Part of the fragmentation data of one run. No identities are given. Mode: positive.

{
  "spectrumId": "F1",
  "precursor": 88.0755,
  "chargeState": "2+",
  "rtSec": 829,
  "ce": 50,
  "mass_to_charge": [43.0178, 59.0693, 70.0650, 82.3196, 88.0756, 145.5323],
  "intensity": [21, 7, 49, 8, 100, 8]
}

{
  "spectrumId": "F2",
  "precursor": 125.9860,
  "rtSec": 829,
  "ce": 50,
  "mass_to_charge": [41.5505, 45.1368, 60.0685, 94.8338, 104.5977, 105.5724, 108.0446],
  "intensity": [24, 25, 27, 38, 25, 23, 100]
}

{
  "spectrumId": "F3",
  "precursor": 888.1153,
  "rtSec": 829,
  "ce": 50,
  "mass_to_charge": [110.0713, 279.7033, 487.3557, 586.9023],
  "intensity": [100, 60, 49, 61]
}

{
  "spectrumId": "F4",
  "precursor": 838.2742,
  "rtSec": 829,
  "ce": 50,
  "mass_to_charge": [129.7120, 149.9033, 225.8905],
  "intensity": [86, 93, 100]
}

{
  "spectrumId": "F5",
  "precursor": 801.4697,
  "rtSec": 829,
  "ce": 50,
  "mass_to_charge": [84.0812, 86.0961, 94.0412, 110.0715, 111.8396, 231.8939],
  "intensity": [100, 83, 79, 100, 71, 83]
}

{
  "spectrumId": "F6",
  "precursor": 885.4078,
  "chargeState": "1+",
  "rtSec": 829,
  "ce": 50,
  "mass_to_charge": [110.0715, 120.0807, 317.7348, 396.7068],
  "intensity": [100, 70, 26, 27]
}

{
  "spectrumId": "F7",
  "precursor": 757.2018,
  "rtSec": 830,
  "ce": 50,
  "mass_to_charge": [514.8381, 636.8483],
  "intensity": [86, 100]
}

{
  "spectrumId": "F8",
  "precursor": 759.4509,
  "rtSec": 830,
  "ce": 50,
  "mass_to_charge": [421.8586, 585.3119],
  "intensity": [95, 100]
}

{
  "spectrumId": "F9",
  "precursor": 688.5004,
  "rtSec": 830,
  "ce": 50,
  "mass_to_charge": [84.0801, 110.0716, 114.9785, 120.0812, 187.9020, 188.9449, 393.4660],
  "intensity": [57, 100, 55, 50, 55, 59, 58]
}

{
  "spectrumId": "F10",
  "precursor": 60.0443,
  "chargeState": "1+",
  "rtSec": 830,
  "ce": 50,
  "mass_to_charge": [42.0338, 43.0178, 51.0759, 60.0443],
  "intensity": [2, 37, 1, 100]
}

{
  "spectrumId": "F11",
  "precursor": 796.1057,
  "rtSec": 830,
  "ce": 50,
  "mass_to_charge": [91.9295, 110.0715, 150.4750],
  "intensity": [43, 100, 35]
}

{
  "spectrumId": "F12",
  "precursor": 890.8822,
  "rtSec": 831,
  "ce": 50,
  "mass_to_charge": [538.2186, 553.3170, 592.3066, 654.3620, 655.3624, 750.4338, 767.4480, 768.4489, 772.4158, 772.9193, 808.2201, 814.4234, 862.4312, 866.5203, 867.5164, 880.1569],
  "intensity": [22, 35, 24, 100, 30, 25, 84, 48, 43, 34, 25, 30, 28, 25, 37, 26]
}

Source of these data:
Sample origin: Homo sapiens (uninfected)
Acquired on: Thermo Orbitrap Exploris 240
Health: uninfected
Material: red blood cells
Time: 12 h
Treatment: vehicle (DMSO)
Run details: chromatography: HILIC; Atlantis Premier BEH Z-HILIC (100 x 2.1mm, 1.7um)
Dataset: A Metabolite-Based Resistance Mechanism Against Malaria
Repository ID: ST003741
